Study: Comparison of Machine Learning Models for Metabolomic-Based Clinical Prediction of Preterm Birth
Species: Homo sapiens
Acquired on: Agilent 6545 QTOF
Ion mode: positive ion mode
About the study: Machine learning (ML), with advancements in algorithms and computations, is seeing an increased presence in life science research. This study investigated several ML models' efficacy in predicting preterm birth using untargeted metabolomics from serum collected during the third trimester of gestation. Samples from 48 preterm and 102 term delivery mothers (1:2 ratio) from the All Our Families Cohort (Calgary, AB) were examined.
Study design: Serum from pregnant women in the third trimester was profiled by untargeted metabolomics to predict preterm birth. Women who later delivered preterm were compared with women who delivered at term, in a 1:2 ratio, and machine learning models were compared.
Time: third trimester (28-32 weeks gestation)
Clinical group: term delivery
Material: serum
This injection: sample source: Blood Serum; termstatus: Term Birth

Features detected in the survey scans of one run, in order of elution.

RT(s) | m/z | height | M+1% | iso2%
75 | 149.080 | 8.0e2 | - | -
75 | 293.242 | 7.5e2 | - | -
75 | 210.111 | 6.7e2 | - | -
75 | 216.123 | 6.2e2 | - | -
75 | 89.070 | 5.6e2 | - | -
75 | 334.091 | 5.4e2 | - | -
75 | 311.195 | 5.3e2 | - | -
75 | 260.112 | 5.1e2 | - | -
75 | 234.169 | 5.0e2 | - | -
75 | 268.139 | 4.9e2 | - | -
75 | 244.121 | 4.7e2 | - | -
75 | 289.149 | 4.4e2 | - | -
75 | 224.089 | 3.9e2 | - | -
75 | 290.195 | 3.9e2 | - | -
75 | 228.123 | 3.9e2 | - | -
75 | 411.182 | 3.9e2 | - | -
75 | 234.132 | 3.8e2 | - | -
75 | 232.190 | 3.8e2 | - | -
75 | 467.057 | 3.8e2 | - | -
75 | 152.107 | 3.8e2 | - | -
75 | 240.122 | 3.8e2 | - | -
75 | 103.054 | 3.6e2 | - | -
75 | 342.041 | 3.4e2 | - | -
75 | 211.068 | 3.3e2 | - | -
75 | 118.026 | 3.0e2 | - | -
75 | 140.040 | 1.3e3 | - | -
75 | 337.145 | 1.1e3 | - | -
75 | 217.155 | 1.0e3 | - | -
75 | 236.999 | 9.4e2 | - | -
75 | 138.091 | 7.9e2 | - | -
75 | 365.140 | 6.2e2 | - | -
75 | 315.001 | 6.0e2 | - | -
75 | 207.044 | 5.4e2 | - | -
75 | 226.068 | 5.2e2 | - | -
75 | 233.033 | 4.9e2 | - | -
75 | 214.142 | 4.4e2 | - | -
75 | 110.975 | 3.8e2 | - | -
75 | 205.030 | 3.7e2 | - | -
75 | 175.152 | 3.2e2 | - | -
75 | 247.104 | 3.2e2 | - | -
76 | 154.047 | 1.9e3 | - | -
76 | 320.157 | 1.6e3 | - | -
76 | 292.107 | 8.3e2 | - | -
76 | 124.508 | 7.6e2 | - | -
76 | 305.120 | 7.2e2 | - | -
76 | 130.526 | 7.0e2 | - | -
76 | 226.045 | 6.2e2 | - | -
76 | 242.100 | 5.8e2 | - | -
76 | 149.011 | 5.2e2 | - | -
76 | 323.028 | 4.7e2 | - | -
76 | 297.014 | 4.7e2 | - | -
76 | 200.090 | 4.5e2 | - | -
76 | 56.049 | 4.4e2 | - | -
76 | 161.030 | 3.8e2 | - | -
76 | 240.084 | 8.3e2 | - | -
76 | 98.059 | 8.1e2 | - | -
76 | 246.206 | 7.7e2 | - | -
76 | 201.073 | 7.4e2 | - | -
76 | 162.017 | 4.7e2 | - | -
76 | 114.531 | 4.5e2 | - | -
76 | 225.123 | 4.3e2 | - | -
76 | 214.068 | 1.4e3 | - | -
76 | 233.099 | 9.7e2 | - | -
76 | 153.014 | 5.4e2 | - | -
76 | 174.015 | 4.4e2 | - | -
76 | 170.012 | 3.8e2 | - | -
76 | 289.020 | 3.5e2 | - | -
76 | 321.161 | 3.1e2 | - | -
77 | 333.046 | 8.1e2 | - | -
77 | 143.032 | 7.0e2 | - | -
77 | 85.510 | 5.2e2 | - | -
77 | 235.997 | 5.2e2 | - | -
77 | 199.058 | 1.2e3 | - | -
77 | 219.017 | 9.9e2 | - | -
77 | 215.089 | 6.9e2 | - | -
77 | 107.523 | 6.2e2 | - | -
77 | 209.089 | 6.0e2 | - | -
77 | 259.025 | 5.7e2 | - | -
77 | 240.999 | 5.3e2 | - | -
77 | 263.043 | 4.9e2 | - | -
77 | 81.009 | 3.1e2 | - | -
78 | 223.048 | 4.1e2 | - | -
78 | 146.996 | 3.3e2 | - | -
78 | 259.079 | 3.2e2 | - | -
78 | 188.000 | 7.0e2 | - | -
78 | 117.054 | 7.5e2 | - | -
78 | 311.065 | 4.9e2 | - | -
78 | 210.074 | 3.4e2 | - | -
79 | 243.083 | 5.1e2 | - | -
79 | 275.109 | 5.1e2 | - | -
79 | 943.988 | 3.1e2 | - | -
79 | 204.124 | 3.0e2 | - | -
80 | 262.096 | 8.7e2 | - | -
80 | 314.120 | 5.0e2 | - | -
80 | 176.051 | 3.4e2 | - | -
80 | 250.104 | 4.1e2 | - | -
81 | 354.142 | 3.6e2 | - | -
81 | 215.069 | 5.7e2 | - | -
81 | 216.054 | 4.0e2 | - | -
81 | 154.084 | 6.6e2 | - | -
